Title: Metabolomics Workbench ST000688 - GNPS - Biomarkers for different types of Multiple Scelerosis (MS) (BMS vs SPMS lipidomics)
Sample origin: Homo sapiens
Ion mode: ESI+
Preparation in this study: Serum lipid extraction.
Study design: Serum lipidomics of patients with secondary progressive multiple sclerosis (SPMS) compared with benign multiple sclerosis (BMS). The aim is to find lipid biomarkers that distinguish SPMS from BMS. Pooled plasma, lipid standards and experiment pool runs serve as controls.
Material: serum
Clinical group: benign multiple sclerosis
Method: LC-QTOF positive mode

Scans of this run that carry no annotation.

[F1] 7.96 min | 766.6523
184.0726 [7%] / 224.2374 [1%] / 236.2367 [8%] / 264.2686 [11%] / 282.2810 [1%] / 574.6008 [1%] / 586.5932 [8%] / 588.6022 [1%] / 604.5999 [3%] / 625.5157 [2%] / 706.4649 [1%] / 766.6545 [100%]

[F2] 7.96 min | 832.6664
184.0728 [2%] / 361.2755 [2%] / 392.3909 [1%] / 472.3572 [2%] / 517.8520 [2%] / 612.6067 [4%] / 613.6083 [1%] / 630.6178 [6%] / 631.6249 [1%] / 649.5171 [3%] / 691.6080 [1%] / 773.5144 [5%] / 773.6112 [1%] / 792.5599 [1%] / 803.1241 [5%] / 803.6244 [5%] / 829.9643 [1%] / 830.4909 [1%] / 832.6585 [100%]

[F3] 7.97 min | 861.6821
146.9803 [1%] / 184.0723 [1%] / 652.5966 [2%] / 678.6176 [9%] / 750.5829 [1%] / 777.6132 [1%] / 802.5550 [2%] / 802.6108 [14%] / 809.6462 [1%] / 810.5970 [1%] / 811.6702 [1%] / 820.6573 [1%] / 831.6474 [2%] / 832.1423 [1%] / 835.6655 [4%] / 836.6585 [1%] / 836.6906 [1%] / 839.6365 [1%] / 858.9340 [1%] / 861.6804 [100%]

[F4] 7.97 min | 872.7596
86.0977 [7%] / 184.0732 [3%] / 198.0887 [5%] / 667.5992 [6%] / 689.5854 [16%] / 801.6240 [2%] / 801.6851 [6%] / 812.6221 [2%] / 813.5759 [64%] / 813.6815 [2%] / 814.5760 [2%] / 814.6891 [15%] / 869.8771 [2%] / 872.7570 [100%]

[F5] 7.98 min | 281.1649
57.0714 [1%] / 58.0784 [2%] / 65.0412 [1%] / 66.0444 [2%] / 93.0359 [2%] / 98.9766 [1%] / 100.9767 [1%] / 121.0289 [2%] / 121.0368 [1%] / 122.0332 [5%] / 123.0319 [2%] / 123.0424 [3%] / 125.0617 [1%] / 149.0236 [63%] / 150.0263 [78%] / 151.0283 [100%] / 161.0305 [1%] / 161.0359 [3%] / 205.0872 [4%] / 206.0931 [10%] / 207.0913 [10%] / 281.1673 [6%]

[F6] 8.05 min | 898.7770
86.0970 [7%] / 184.0725 [1%] / 198.0883 [3%] / 693.6177 [3%] / 715.5988 [11%] / 827.6992 [4%] / 839.5912 [40%] / 898.7726 [100%]

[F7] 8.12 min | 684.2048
147.0670 [1%] / 207.0327 [2%] / 209.0094 [1%] / 221.0852 [3%] / 225.0414 [1%] / 266.9991 [2%] / 281.0520 [4%] / 295.0997 [2%] / 299.0560 [2%] / 341.0193 [12%] / 355.0692 [8%] / 359.0277 [6%] / 400.9782 [1%] / 429.0885 [25%] / 475.0111 [5%] / 489.0576 [3%] / 643.2866 [1%] / 648.6204 [2%] / 651.1298 [1%] / 666.6381 [6%] / 684.2026 [100%]

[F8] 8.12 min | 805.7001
125.0015 [1%] / 184.0732 [31%] / 185.0761 [6%] / 186.0769 [6%] / 187.0793 [1%] / 600.6123 [1%] / 622.4883 [3%] / 745.4795 [1%] / 746.4808 [5%] / 787.6569 [1%] / 787.6771 [3%] / 801.6857 [3%] / 802.6868 [1%] / 805.6982 [100%]

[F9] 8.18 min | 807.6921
184.0721 [3%] / 594.6226 [1%] / 600.6098 [1%] / 618.6161 [1%] / 624.5065 [2%] / 624.5697 [3%] / 624.6276 [8%] / 748.5023 [1%] / 748.5628 [6%] / 748.6190 [20%] / 805.0356 [1%] / 807.6914 [100%]

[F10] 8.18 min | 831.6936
184.0725 [18%] / 185.0757 [1%] / 624.6259 [2%] / 648.5015 [2%] / 651.6470 [2%] / 669.6581 [6%] / 748.6193 [2%] / 772.4935 [2%] / 772.5867 [2%] / 773.5007 [1%] / 802.1049 [1%] / 807.6960 [1%] / 813.6778 [1%] / 823.6748 [1%] / 824.6669 [1%] / 829.0049 [1%] / 831.6927 [100%]

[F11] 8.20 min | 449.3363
59.0628 [62%] / 59.0666 [11%] / 162.9468 [32%] / 240.0337 [8%] / 337.2255 [28%] / 411.3133 [51%] / 417.4051 [10%] / 419.3085 [93%] / 419.3254 [21%] / 419.8451 [31%] / 420.3171 [100%] / 420.8179 [15%] / 428.3141 [31%] / 428.8327 [21%] / 429.3107 [10%]

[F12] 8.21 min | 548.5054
57.0726 [2%] / 107.0514 [15%] / 149.0587 [47%] / 163.1095 [21%] / 167.0689 [21%] / 167.0802 [8%] / 205.1213 [4%] / 419.3512 [99%] / 458.2785 [4%] / 475.4175 [100%] / 531.4814 [12%] / 548.5021 [65%]

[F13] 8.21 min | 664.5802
109.1005 [3%] / 121.1008 [3%] / 133.1059 [1%] / 264.2664 [19%] / 265.2506 [1%] / 275.2725 [2%] / 289.2563 [3%] / 291.2615 [2%] / 309.3275 [10%] / 310.3088 [26%] / 319.2709 [2%] / 327.3444 [3%] / 337.2742 [20%] / 339.2890 [59%] / 363.2871 [2%] / 365.3069 [20%] / 367.3233 [21%] / 377.2486 [6%] / 383.1417 [2%] / 395.2627 [3%] / 439.1996 [7%] / 440.2048 [10%] / 495.2632 [27%] / 496.2672 [35%] / 551.3256 [11%] / 552.3026 [2%] / 552.3289 [41%] / 555.5212 [2%] / 607.3884 [9%] / 608.3946 [46%] / 628.5211 [10%] / 628.6016 [17%] / 629.5497 [100%] / 646.6140 [46%] / 647.5434 [47%]

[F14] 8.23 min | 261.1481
98.9758 [100%] / 99.9799 [20%] / 116.9863 [8%] / 140.0012 [35%] / 141.0044 [21%] / 159.0309 [21%] / 160.0068 [9%] / 177.0373 [6%] / 201.0284 [10%]

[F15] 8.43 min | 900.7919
86.0976 [6%] / 184.0728 [4%] / 198.0886 [3%] / 717.6171 [2%] / 829.7174 [4%] / 840.6891 [1%] / 841.6099 [11%] / 900.7909 [100%]

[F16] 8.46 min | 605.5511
236.2365 [6%] / 237.2402 [5%] / 250.2521 [3%] / 251.2557 [2%] / 252.2681 [9%] / 253.2712 [7%] / 264.2682 [100%] / 265.2714 [85%] / 282.2785 [15%] / 283.2821 [13%] / 340.3582 [2%] / 341.3610 [2%] / 575.5948 [8%] / 587.5956 [29%] / 603.6500 [3%]

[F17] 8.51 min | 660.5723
262.2500 [1%] / 264.2679 [4%] / 264.2766 [1%] / 292.3057 [2%] / 313.2714 [1%] / 642.6256 [4%] / 643.5433 [1%] / 660.5696 [100%]

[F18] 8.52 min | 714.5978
67.0666 [1%] / 123.1177 [2%] / 135.1179 [2%] / 147.1176 [2%] / 163.1497 [1%] / 184.0753 [1%] / 197.1616 [1%] / 243.2083 [1%] / 257.2245 [4%] / 259.2397 [9%] / 277.2139 [1%] / 369.3518 [43%] / 441.3249 [5%] / 441.3722 [2%] / 697.5768 [8%] / 714.6041 [100%]

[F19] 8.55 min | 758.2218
147.0649 [2%] / 149.0439 [1%] / 184.0725 [12%] / 207.0314 [1%] / 221.0834 [4%] / 225.0423 [1%] / 239.0942 [1%] / 266.9984 [1%] / 281.0506 [17%] / 295.1026 [1%] / 299.0611 [5%] / 326.9650 [1%] / 341.0175 [8%] / 355.0693 [6%] / 359.0283 [2%] / 415.0365 [7%] / 429.0886 [11%] / 475.0027 [1%] / 503.1073 [15%] / 741.1965 [1%] / 758.2222 [100%]

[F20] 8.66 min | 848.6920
184.0740 [12%] / 546.3549 [1%] / 609.2660 [1%] / 628.6259 [1%] / 628.6542 [1%] / 658.6081 [1%] / 665.5658 [3%] / 665.6844 [1%] / 771.5156 [1%] / 788.6007 [4%] / 789.4807 [6%] / 789.4943 [2%] / 789.5731 [10%] / 789.6375 [1%] / 789.6538 [3%] / 794.5747 [1%] / 819.0656 [1%] / 819.1646 [1%] / 822.7089 [1%] / 829.7298 [1%] / 845.9384 [1%] / 848.6946 [100%]

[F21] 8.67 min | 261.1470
98.9741 [100%] / 99.9792 [15%] / 140.0008 [26%] / 140.9765 [2%] / 141.0052 [16%] / 158.9966 [5%] / 159.0318 [17%] / 159.0500 [5%] / 160.0376 [17%] / 175.1481 [3%] / 178.0626 [3%] / 200.0212 [3%] / 201.0611 [12%]

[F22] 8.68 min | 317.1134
88.1139 [8%] / 98.9760 [9%] / 214.9588 [13%] / 256.9657 [72%] / 257.2490 [5%] / 274.9745 [7%] / 292.9826 [15%] / 317.1151 [100%]

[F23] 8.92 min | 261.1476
71.9548 [3%] / 88.1109 [6%] / 89.0640 [9%] / 98.9764 [100%] / 99.9811 [39%] / 140.0008 [18%] / 140.0117 [11%] / 141.0050 [37%] / 158.9965 [6%] / 159.0309 [38%] / 159.0514 [12%] / 159.9979 [20%] / 160.0381 [8%] / 177.0456 [23%] / 178.0132 [8%] / 178.0443 [33%] / 201.0248 [13%] / 201.0609 [4%]

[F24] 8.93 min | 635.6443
252.2677 [3%] / 253.2712 [2%] / 254.2729 [1%] / 264.2676 [26%] / 265.2709 [17%] / 266.2742 [10%] / 267.2784 [4%] / 268.2998 [4%] / 269.3027 [3%] / 282.2783 [5%] / 283.2796 [2%] / 284.2840 [2%] / 285.2868 [1%] / 286.3088 [1%] / 287.3119 [1%] / 294.3149 [1%] / 366.3759 [1%] / 368.3853 [1%] / 370.3952 [1%] / 605.6337 [1%] / 614.6183 [1%] / 616.6288 [1%] / 617.6376 [15%] / 635.6450 [100%]

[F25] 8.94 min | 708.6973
59.0625 [12%] / 99.0788 [1%] / 245.2215 [1%] / 263.2365 [1%] / 264.2705 [1%] / 340.2587 [1%] / 369.3621 [1%] / 385.3459 [1%] / 407.3124 [2%] / 409.3334 [11%] / 411.3455 [12%] / 435.3462 [14%] / 437.3627 [1%] / 463.3766 [5%] / 465.3953 [1%] / 491.4027 [2%] / 521.4518 [1%] / 547.4735 [2%] / 549.4868 [9%] / 575.5035 [8%] / 603.5304 [6%] / 607.3975 [1%] / 631.5351 [2%] / 631.5712 [2%] / 632.6384 [6%] / 649.5549 [1%] / 663.4768 [1%] / 673.5774 [1%] / 673.6203 [1%] / 691.5984 [1%] / 698.6478 [1%] / 706.4097 [2%] / 708.6978 [100%]

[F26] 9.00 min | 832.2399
147.0643 [1%] / 184.0723 [1%] / 207.0312 [1%] / 221.0830 [4%] / 239.0935 [1%] / 266.9980 [1%] / 281.0502 [8%] / 295.1017 [1%] / 299.0606 [2%] / 326.9653 [1%] / 341.0172 [3%] / 355.0692 [28%] / 359.0280 [1%] / 400.9843 [1%] / 415.0358 [3%] / 429.0881 [5%] / 489.0547 [1%] / 503.1068 [4%] / 577.1260 [2%] / 649.5154 [2%] / 773.5081 [3%] / 815.2133 [1%] / 832.2407 [100%]

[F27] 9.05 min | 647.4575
252.2686 [1%] / 264.2685 [4%] / 265.2704 [3%] / 266.2863 [1%] / 267.2871 [1%] / 278.2833 [13%] / 279.2872 [11%] / 282.2776 [1%] / 283.2824 [1%] / 291.1147 [1%] / 292.2987 [1%] / 293.3025 [1%] / 296.2941 [2%] / 297.2970 [2%] / 347.1747 [2%] / 385.2280 [1%] / 441.2915 [4%] / 591.3950 [2%] / 617.6429 [2%] / 629.6402 [6%] / 647.4594 [100%]

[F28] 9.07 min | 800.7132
102.1278 [23%] / 184.0719 [85%] / 185.0771 [5%] / 686.6375 [2%] / 696.6291 [5%] / 699.6029 [7%] / 718.6732 [8%] / 740.5895 [5%] / 782.6777 [2%] / 798.1600 [2%] / 800.7101 [100%]

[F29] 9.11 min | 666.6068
252.2653 [1%] / 253.2724 [1%] / 264.2678 [5%] / 265.2704 [9%] / 266.2737 [4%] / 278.2820 [1%] / 280.3005 [1%] / 283.2636 [2%] / 283.2803 [1%] / 298.3034 [1%] / 298.3197 [1%] / 309.2778 [2%] / 311.2938 [4%] / 368.3860 [1%] / 369.3528 [1%] / 383.4104 [1%] / 579.4040 [1%] / 607.5632 [1%] / 630.6406 [3%] / 646.5760 [1%] / 648.6580 [55%] / 649.5521 [1%] / 663.9928 [1%] / 666.6022 [100%]

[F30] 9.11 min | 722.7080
59.0626 [8%] / 133.0912 [2%] / 147.1160 [2%] / 243.2168 [2%] / 284.2926 [2%] / 301.2170 [2%] / 302.3031 [2%] / 347.2952 [2%] / 369.3499 [44%] / 397.2733 [25%] / 398.2789 [22%] / 423.3483 [3%] / 425.3635 [6%] / 449.3568 [5%] / 466.4589 [2%] / 494.4832 [3%] / 504.5047 [2%] / 521.4563 [6%] / 522.5226 [18%] / 540.5358 [6%] / 575.5038 [2%] / 579.3361 [4%] / 581.5364 [5%] / 607.5688 [4%] / 646.6497 [2%] / 663.4636 [3%] / 671.5743 [4%] / 686.5541 [2%] / 686.6835 [2%] / 687.5751 [2%] / 704.6571 [2%] / 704.6912 [7%] / 705.4772 [5%] / 705.5019 [2%] / 705.6808 [2%] / 722.7095 [100%]

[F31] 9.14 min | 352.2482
69.0710 [1%] / 74.0972 [100%] / 88.1115 [2%] / 121.0288 [14%] / 149.0234 [39%] / 185.1550 [3%] / 232.9186 [3%] / 274.8517 [5%] / 292.8624 [6%] / 310.2801 [2%] / 316.1949 [4%] / 335.1418 [2%] / 335.2180 [1%] / 335.2762 [10%] / 352.2473 [20%]

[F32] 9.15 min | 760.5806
184.0724 [27%] / 185.0760 [1%] / 439.3763 [1%] / 461.3639 [2%] / 463.3774 [3%] / 465.3918 [1%] / 467.4082 [1%] / 487.3811 [1%] / 489.3933 [1%] / 515.4140 [1%] / 543.4408 [1%] / 545.4556 [1%] / 549.4872 [1%] / 573.4885 [2%] / 575.5021 [2%] / 601.5191 [9%] / 743.6227 [1%] / 758.1379 [1%] / 760.5834 [100%]

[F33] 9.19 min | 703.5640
184.0723 [6%] / 247.1292 [2%] / 317.2075 [2%] / 319.2239 [1%] / 335.2189 [5%] / 563.4446 [1%] / 571.4419 [1%] / 574.4691 [1%] / 575.4512 [1%] / 585.4600 [1%] / 599.4442 [1%] / 603.4755 [1%] / 614.4660 [3%] / 615.4729 [12%] / 632.4775 [2%] / 685.5510 [7%] / 686.5590 [2%] / 701.2917 [1%] / 703.5634 [100%]

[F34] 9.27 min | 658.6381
360.3520 [17%] / 640.6288 [100%] / 658.6474 [52%]

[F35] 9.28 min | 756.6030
184.0738 [2%] / 337.2413 [17%] / 355.2513 [8%] / 360.3498 [1%] / 373.2658 [1%] / 397.2936 [2%] / 415.3066 [1%] / 416.3084 [2%] / 633.5468 [1%] / 636.5281 [1%] / 696.5840 [37%] / 714.5861 [1%] / 756.6059 [100%]

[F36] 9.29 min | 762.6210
127.1132 [1%] / 184.0725 [16%] / 185.0755 [1%] / 245.2288 [1%] / 263.2363 [3%] / 343.2575 [1%] / 463.3780 [47%] / 465.3932 [64%] / 467.4095 [4%] / 489.3957 [3%] / 491.4106 [10%] / 493.4305 [1%] / 517.4234 [6%] / 519.4389 [6%] / 545.4555 [11%] / 547.4719 [6%] / 573.4858 [7%] / 575.5037 [3%] / 578.5212 [1%] / 579.5234 [1%] / 599.5844 [1%] / 601.5179 [59%] / 678.4095 [2%] / 680.6207 [100%] / 702.6044 [6%] / 727.6260 [3%] / 745.6334 [9%]

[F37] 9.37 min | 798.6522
119.0860 [1%] / 161.1301 [2%] / 184.0713 [4%] / 185.0791 [1%] / 263.2338 [1%] / 391.2836 [1%] / 499.3734 [1%] / 501.3938 [10%] / 511.3764 [2%] / 525.3920 [12%] / 527.4084 [5%] / 575.5023 [36%] / 680.6244 [1%] / 738.4305 [1%] / 739.4625 [1%] / 739.5700 [1%] / 740.5798 [2%] / 749.5150 [4%] / 763.5243 [4%] / 767.6132 [4%] / 767.6445 [3%] / 780.6592 [2%] / 781.6296 [2%] / 796.1236 [1%] / 798.6569 [100%]

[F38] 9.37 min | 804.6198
146.9800 [4%] / 184.0717 [19%] / 185.0738 [2%] / 413.2636 [36%] / 414.2677 [21%] / 478.3314 [4%] / 489.2363 [4%] / 575.5049 [3%] / 598.4962 [9%] / 599.5054 [6%] / 621.4842 [45%] / 680.6170 [2%] / 702.5811 [6%] / 744.4644 [14%] / 744.6238 [4%] / 745.4785 [40%] / 762.6318 [17%] / 786.6747 [8%] / 804.6173 [100%]

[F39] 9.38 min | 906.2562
184.0721 [18%] / 221.0844 [3%] / 281.0550 [3%] / 295.1054 [2%] / 299.0634 [2%] / 341.0157 [2%] / 355.0670 [13%] / 415.0456 [2%] / 429.0874 [18%] / 615.4954 [2%] / 623.4972 [2%] / 821.6605 [2%] / 847.5797 [1%] / 897.7521 [28%] / 906.2571 [100%]

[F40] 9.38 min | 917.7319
340.2924 [1%] / 597.4813 [2%] / 598.4807 [1%] / 599.5026 [2%] / 599.5143 [1%] / 600.5070 [4%] / 602.5187 [3%] / 603.5298 [3%] / 604.5369 [4%] / 617.5085 [3%] / 618.5137 [2%] / 619.5281 [2%] / 620.5229 [1%] / 750.4644 [1%] / 773.4951 [1%] / 786.6011 [1%] / 822.4761 [1%] / 832.5773 [2%] / 832.6010 [1%] / 835.6729 [1%] / 840.4828 [2%] / 852.5216 [2%] / 857.5397 [1%] / 864.5560 [2%] / 864.7439 [1%] / 882.7628 [11%] / 900.7620 [3%] / 914.7551 [1%] / 917.7217 [100%]
